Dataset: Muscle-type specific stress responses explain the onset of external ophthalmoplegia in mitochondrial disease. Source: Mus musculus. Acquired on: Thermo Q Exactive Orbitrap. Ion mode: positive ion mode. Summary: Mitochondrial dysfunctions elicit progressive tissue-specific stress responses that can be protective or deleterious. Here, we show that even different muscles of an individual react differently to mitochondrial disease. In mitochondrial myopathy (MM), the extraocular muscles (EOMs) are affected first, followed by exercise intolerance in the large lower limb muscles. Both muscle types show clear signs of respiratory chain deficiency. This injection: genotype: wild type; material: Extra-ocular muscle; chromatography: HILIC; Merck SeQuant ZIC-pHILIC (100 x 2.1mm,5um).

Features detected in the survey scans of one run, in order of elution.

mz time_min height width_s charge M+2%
67.029 3.78 9.4e4 42 - -
204.196 3.80 2.2e5 30 - -
123.069 3.80 1.5e5 25 - -
174.022 3.80 1.2e5 14 - -
199.133 3.80 8.5e4 18 - -
197.173 3.82 1.1e5 29 - -
204.187 3.86 2.7e5 15 - -
264.124 3.86 1.3e5 21 - -
228.159 3.86 9.8e4 27 - -
106.029 3.86 9.1e4 23 - -
331.002 3.92 1.5e5 59 - -
262.144 3.92 9.2e4 13 - -
96.044 3.94 4.8e5 40 - -
327.008 3.94 4.1e5 98 - -
277.095 3.94 1.0e5 9 - -
146.081 3.96 4.1e5 41 - -
193.134 3.96 2.8e5 15 - -
313.176 3.96 1.6e5 16 - -
264.108 3.96 1.4e5 18 - -
290.160 3.96 1.3e5 14 - -
279.159 3.96 1.2e5 8 - -
189.149 3.96 9.1e4 27 - -
187.116 3.96 8.5e4 6 - -
194.085 3.98 3.6e5 5 - -
256.165 3.98 1.7e5 6 - -
229.071 4.00 2.0e5 18 - -
70.042 4.00 1.5e5 8 - -
144.982 4.02 1.8e6 9 - -
244.263 4.02 1.2e6 11 1 -
273.189 4.02 1.0e6 36 1 -
146.980 4.02 7.7e5 12 - -
123.052 4.02 5.7e5 5 - -
104.107 4.02 5.2e5 12 - -
149.117 4.02 2.9e5 13 - -
318.264 4.02 1.6e5 9 - -
233.915 4.02 1.4e5 6 - -
213.033 4.02 1.0e5 6 - -
345.238 4.04 3.4e5 5 - -
310.222 4.04 2.9e5 7 - -
124.087 4.06 7.1e5 16 - -
146.117 4.06 6.3e5 9 - -
314.181 4.08 1.8e6 6 - -
186.112 4.08 1.6e6 6 - -
123.050 4.08 1.2e6 8 - -
123.060 4.08 1.2e6 7 - -
223.118 4.08 1.1e6 8 - -
173.081 4.08 9.3e5 7 - -
202.487 4.08 8.0e5 9 - -
240.144 4.08 7.2e5 7 - -
402.212 4.08 6.7e5 8 - -
155.070 4.08 6.6e5 6 - -
128.107 4.08 6.4e5 7 - -
123.061 4.08 6.0e5 7 - -
182.154 4.08 4.6e5 3 - -
137.060 4.08 4.0e5 5 - -
123.117 4.08 3.8e5 6 - -
89.071 4.08 3.2e5 5 - -
59.049 4.08 2.8e5 6 - -
58.065 4.08 2.6e5 14 - -
210.089 4.09 1.9e6 5 - -
298.097 4.09 1.9e6 6 - -
229.155 4.09 1.7e6 6 - -
253.128 4.09 1.6e6 7 - -
124.052 4.09 1.5e6 6 - -
157.097 4.09 1.1e6 5 - -
189.124 4.09 1.1e6 6 - -
148.043 4.09 9.5e5 6 - -
319.259 4.09 8.1e5 7 - -
215.139 4.09 7.6e5 8 - -
531.295 4.09 7.0e5 5 - -
202.484 4.09 6.9e5 8 - -
201.951 4.09 6.8e5 6 - -
439.329 4.09 6.6e5 5 - -
344.260 4.09 6.6e5 5 - -
97.040 4.09 5.4e5 20 - -
219.134 4.09 5.4e5 9 - -
211.144 4.09 5.0e5 5 - -
136.039 4.09 4.9e5 8 - -
125.071 4.09 4.8e5 8 - -
86.060 4.09 4.7e5 67 - -
123.019 4.09 4.4e5 6 - -
79.041 4.09 2.6e5 6 - -
57.070 4.11 1.8e6 8 - -
260.185 4.11 1.7e6 7 - -
203.173 4.11 1.4e6 8 - -
201.875 4.11 1.1e6 6 - -
58.065 4.11 8.9e5 8 - -
127.075 4.11 5.4e5 7 - -
57.069 4.11 5.4e5 9 - -
201.124 4.11 5.2e5 8 - -
62.059 4.11 4.7e5 9 - -
202.408 4.11 4.4e5 7 - -
80.049 4.13 7.8e5 7 - -
131.081 4.13 5.2e5 12 - -
324.204 4.13 4.4e5 7 - -
226.129 4.15 1.4e6 9 - -
171.993 4.15 6.8e5 7 - -
199.004 4.15 6.5e5 5 - -
198.112 4.15 5.9e5 5 - -
138.066 4.17 1.1e6 5 - -
385.226 4.17 7.2e5 7 - -
316.212 4.17 3.7e5 20 - -
101.071 4.19 3.8e5 8 - -
159.076 4.19 2.4e5 6 - -
82.053 4.21 1.4e6 49 - -
147.076 4.21 8.8e5 13 - -
116.107 4.21 7.5e5 18 - -
176.092 4.21 5.0e5 13 - -
277.103 4.21 3.5e5 7 - -
140.081 4.21 2.9e5 7 - -
97.076 4.21 2.2e5 12 - -
142.072 4.23 1.3e6 5 - -
159.065 4.23 5.3e5 12 - -
158.118 4.23 3.8e5 16 - -
297.144 4.23 3.4e5 7 - -
124.039 4.23 3.1e5 9 - -
202.102 4.23 3.0e5 9 - -
318.191 4.23 1.8e5 13 - -
199.073 4.25 1.5e6 13 - -
207.134 4.25 5.3e5 9 - -
126.055 4.25 5.3e5 7 - -
151.097 4.25 4.6e5 34 - -
139.075 4.25 4.3e5 6 - -
166.107 4.25 4.3e5 8 - -
136.062 4.25 3.9e5 23 - -
73.040 4.25 3.4e5 7 - -
168.066 4.25 3.0e5 9 - -
146.081 4.25 2.8e5 19 - -
183.042 4.25 2.6e5 7 - -
260.160 4.25 2.5e5 11 - -
221.055 4.25 2.2e5 8 - -
170.092 4.25 2.0e5 11 - -
188.092 4.25 1.5e5 7 - -
188.201 4.25 1.5e5 16 - -
246.243 4.25 1.4e5 19 - -
237.133 4.25 1.2e5 8 - -
131.053 4.25 1.2e5 7 - -
196.097 4.25 1.1e5 13 - -
131.070 4.25 1.1e5 30 - -
119.060 4.25 1.0e5 9 - -
195.088 4.25 9.7e4 62 - -
169.061 4.27 1.9e6 12 1 -
157.086 4.27 5.3e5 9 - -
167.074 4.27 3.6e5 7 - -
208.064 4.27 3.2e5 11 - -
149.071 4.27 3.2e5 7 - -
128.071 4.27 2.3e5 18 - -
125.060 4.27 2.0e5 11 - -
140.143 4.27 1.5e5 30 - -
191.111 4.27 1.5e5 32 - -
278.160 4.27 1.4e5 9 - -
182.118 4.27 1.3e5 13 - -
216.123 4.27 1.3e5 68 - -
118.090 4.27 1.2e5 36 - -
232.118 4.27 1.2e5 27 - -
191.091 4.27 1.1e5 11 - -
290.160 4.27 1.1e5 46 - -
107.070 4.27 8.6e4 11 - -
166.086 4.29 2.0e6 12 1 -
130.159 4.29 1.4e6 36 1 -
174.113 4.29 1.3e6 12 1 -
156.102 4.29 1.2e6 12 1 -
144.982 4.29 1.2e6 34 - -
62.060 4.29 3.7e5 8 - -
203.102 4.29 2.4e5 9 - -
172.133 4.29 1.9e5 49 - -
187.096 4.29 1.9e5 12 - -
162.113 4.29 1.5e5 31 - -
96.044 4.29 1.0e5 9 - -
56.013 4.29 1.0e5 16 - -
522.597 4.29 9.7e4 53 - -
140.082 4.31 6.8e5 9 - -
139.075 4.31 5.2e5 8 - -
192.069 4.31 2.2e5 13 - -
421.229 4.31 2.1e5 12 - -
203.139 4.31 1.5e5 19 - -
148.043 4.31 1.4e5 18 - -
232.082 4.31 1.2e5 14 - -
275.196 4.31 1.2e5 12 - -
247.210 4.31 1.1e5 9 - -
210.097 4.31 1.1e5 9 - -
181.086 4.31 1.1e5 7 - -
309.227 4.31 9.4e4 59 - -
140.034 4.31 8.5e4 6 - -
393.116 4.33 6.7e5 14 1 -
187.108 4.33 4.7e5 13 - -
104.107 4.33 3.8e5 6 - -
72.081 4.33 3.3e5 76 - -
168.102 4.33 2.5e5 27 - -
126.091 4.33 2.0e5 9 - -
144.102 4.33 1.8e5 16 - -
274.274 4.33 1.7e5 28 - -
250.129 4.33 1.5e5 9 - -
70.065 4.33 1.3e5 21 - -
400.217 4.33 1.3e5 12 - -
143.082 4.33 1.3e5 22 - -
115.075 4.33 8.5e4 29 - -
106.086 4.35 7.9e5 13 - -
210.135 4.35 4.2e5 13 - -
139.050 4.35 3.9e5 18 - -
312.362 4.35 3.0e5 29 - -
170.081 4.35 1.5e5 14 - -
212.149 4.35 1.0e5 34 - -
244.191 4.35 9.8e4 56 - -
82.065 4.35 9.7e4 53 - -
355.160 4.37 1.6e6 13 1 3
377.142 4.37 6.9e5 14 1 -
196.118 4.37 3.2e5 15 - -
458.223 4.37 3.2e5 13 1 -
212.103 4.37 3.0e5 19 - -
249.150 4.37 1.6e5 9 - -
169.086 4.37 1.5e5 73 - -
121.051 4.37 1.3e5 11 - -
199.108 4.37 1.1e5 27 - -
219.174 4.37 1.0e5 20 - -
246.145 4.37 9.7e4 25 - -
337.149 4.39 1.2e6 13 1 -
116.071 4.39 8.2e5 25 - -
160.097 4.39 8.0e5 18 - -
372.186 4.39 7.3e5 14 - -
200.165 4.39 4.5e5 29 1 -
208.133 4.39 4.2e5 13 - -
174.149 4.39 3.8e5 27 - -
158.081 4.39 3.7e5 96 - -
219.086 4.39 3.3e5 12 - -
183.102 4.39 3.2e5 60 - -
200.128 4.39 2.7e5 19 - -
179.091 4.39 2.4e5 12 - -
217.118 4.39 2.3e5 22 - -
222.170 4.39 2.1e5 25 - -
203.091 4.39 1.7e5 23 - -
169.122 4.39 1.6e5 20 - -
266.177 4.39 1.6e5 8 - -
241.204 4.39 1.5e5 6 - -
262.145 4.39 1.3e5 11 - -
195.077 4.39 1.3e5 16 - -
206.081 4.39 1.2e5 12 - -
172.170 4.39 1.1e5 48 - -
185.081 4.39 1.1e5 27 - -
121.086 4.39 8.6e4 8 - -
134.060 4.41 1.7e6 13 1 -
195.123 4.41 7.5e5 87 - -
217.106 4.41 2.1e5 13 - -
208.118 4.41 1.0e5 15 - -
109.032 4.41 9.4e4 11 - -
400.244 4.41 9.2e4 61 - -
117.066 4.43 2.8e5 13 - -
95.060 4.43 1.2e5 47 - -
151.062 4.43 1.1e5 13 - -
151.087 4.43 1.1e5 16 - -
74.060 4.45 6.5e5 35 - -
332.331 4.45 3.9e5 38 - -
101.060 4.45 1.3e5 45 - -
264.124 4.45 1.2e5 61 - -
327.122 4.45 1.1e5 15 - -
403.237 4.46 2.5e5 21 - -
245.150 4.46 1.3e5 25 - -
142.086 4.48 5.1e5 19 - -
178.107 4.48 3.3e5 16 - -
111.055 4.48 1.0e5 14 - -
87.055 4.48 9.0e4 9 - -
186.076 4.48 8.6e4 28 - -
338.342 4.50 3.0e5 71 - -
204.187 4.50 2.7e5 11 - -
252.109 4.50 2.4e5 12 - -
419.315 4.50 1.9e5 104 - -
149.023 4.50 1.8e5 62 - -
408.209 4.50 9.8e4 38 - -
175.108 4.50 9.7e4 50 - -
198.185 4.52 2.8e5 67 - -
196.170 4.52 2.1e5 41 - -
162.076 4.54 5.0e5 19 - -
320.243 4.54 4.4e5 38 - -
145.050 4.54 3.0e5 15 - -
249.144 4.54 2.3e5 15 - -
270.316 4.54 1.6e5 28 - -
202.122 4.56 7.7e5 5 - -
244.154 4.56 7.4e5 18 1 -
158.154 4.56 5.6e5 66 - -
130.123 4.56 3.4e5 32 - -
172.097 4.56 3.3e5 48 - -
228.196 4.56 2.1e5 123 - -
181.053 4.56 1.6e5 14 - -
214.155 4.56 1.4e5 15 - -
140.071 4.56 1.2e5 13 - -
165.091 4.56 1.2e5 29 - -
241.203 4.56 1.2e5 11 - -
102.055 4.56 1.1e5 16 - -
176.082 4.56 9.7e4 8 - -
224.092 4.56 9.2e4 16 - -
197.154 4.56 8.8e4 19 - -
75.055 4.58 4.9e5 13 - -
250.051 4.58 3.9e5 45 - -
105.074 4.58 1.8e5 29 - -
371.315 4.58 1.4e5 63 - -
157.097 4.58 1.3e5 25 - -
211.119 4.58 1.1e5 16 - -
215.103 4.58 1.1e5 27 - -
59.073 4.58 1.1e5 41 - -
187.054 4.58 1.0e5 12 - -
161.092 4.58 9.9e4 13 - -
241.143 4.58 9.5e4 36 - -
715.471 4.58 8.9e4 45 - -
92.017 4.60 1.3e5 11 - -
155.107 4.60 1.0e5 32 - -
259.077 4.62 9.9e4 32 - -
137.046 4.64 1.4e5 21 - -
407.206 4.66 7.2e5 216 - -
284.331 4.66 2.1e5 29 - -
266.139 4.66 2.0e5 22 - -
83.060 4.68 2.0e6 7 - -
714.468 4.68 1.7e5 47 - -
332.185 4.68 1.0e5 29 - -
72.044 4.70 1.0e5 55 - -
88.022 4.70 8.8e4 23 - -
82.053 4.72 1.4e6 14 - -
134.027 4.72 1.2e6 16 1 -
144.138 4.72 1.1e6 11 - -
258.074 4.72 8.6e5 33 - -
137.081 4.72 1.4e5 22 - -
221.116 4.74 2.3e5 27 - -
73.065 4.74 2.1e5 92 - -
199.169 4.74 1.1e5 56 - -
246.134 4.74 9.9e4 50 - -
323.181 4.76 3.3e5 34 1 -
98.024 4.76 1.3e5 32 - -
236.113 4.76 1.1e5 22 - -
311.127 4.78 2.3e5 28 - -
196.064 4.78 1.2e5 28 - -
258.279 4.80 4.8e5 42 1 -
155.082 4.80 1.1e5 23 - -
181.064 4.80 8.7e4 33 - -
265.176 4.80 8.5e4 30 - -
243.103 4.82 2.3e5 31 - -
220.104 4.82 1.9e5 26 - -
391.284 4.82 1.7e5 60 - -
246.115 4.82 1.5e5 23 - -
283.154 4.82 9.7e4 38 - -
220.107 4.84 4.1e5 29 - -
461.210 4.84 2.7e5 23 - -
98.060 4.84 1.5e5 16 - -
91.054 4.84 8.7e4 19 - -
144.138 4.86 1.6e6 6 - -
134.027 4.86 8.4e5 11 - -
220.109 4.86 4.6e5 29 - -
220.132 4.86 1.7e5 36 - -
240.102 4.86 1.4e5 19 - -
299.258 4.86 8.8e4 57 - -
193.134 4.88 2.4e5 61 - -
110.060 4.88 2.0e5 15 - -
166.144 4.88 1.2e5 12 - -
339.345 4.88 1.0e5 13 - -
204.187 4.88 9.9e4 23 - -
205.143 4.90 2.2e5 94 - -
182.048 4.91 2.9e5 34 - -
327.008 4.93 4.8e5 156 1 92
232.142 4.93 1.9e5 28 - -
229.155 4.93 9.2e4 49 - -
217.107 4.95 3.1e5 96 - -
331.002 4.95 1.7e5 104 - -
306.181 4.95 9.5e4 30 - -
158.092 4.97 1.2e5 22 - -
85.028 4.97 1.1e5 23 - -
120.065 4.97 9.3e4 19 - -
113.035 4.99 1.5e5 14 - -
234.077 5.01 2.9e5 46 - -
232.164 5.01 1.6e5 27 - -
260.095 5.01 1.3e5 20 - -
143.070 5.03 2.4e5 26 - -
256.166 5.03 1.7e5 83 - -
313.175 5.03 1.5e5 43 - -
238.093 5.03 9.7e4 20 - -
239.139 5.05 2.0e6 120 1 -
232.166 5.05 2.0e5 23 - -
171.138 5.05 1.1e5 63 - -
267.159 5.05 9.4e4 53 - -
59.061 5.09 1.8e6 60 - -
153.091 5.09 8.9e4 53 - -
253.128 5.11 3.0e5 20 - -
58.065 5.11 2.5e5 68 - -
189.087 5.11 1.2e5 29 - -
171.102 5.11 1.1e5 64 - -
82.053 5.13 9.5e5 9 - -
104.107 5.15 7.1e5 8 - -
279.159 5.15 1.4e5 66 - -
146.980 5.17 5.3e5 104 - -
268.076 5.17 1.1e5 7 - -
234.097 5.17 9.0e4 14 - -
252.108 5.19 1.8e5 20 - -
69.045 5.21 1.4e6 20 - -
103.050 5.21 2.3e5 14 - -
185.092 5.21 1.6e5 18 - -
201.112 5.21 1.2e5 68 - -
196.097 5.23 1.0e5 20 - -
372.077 5.23 9.9e4 11 - -
154.086 5.23 9.1e4 15 - -
160.133 5.25 8.4e5 26 1 -
163.133 5.25 5.4e5 102 - -
142.086 5.25 3.4e5 47 - -
245.124 5.25 1.7e5 18 - -
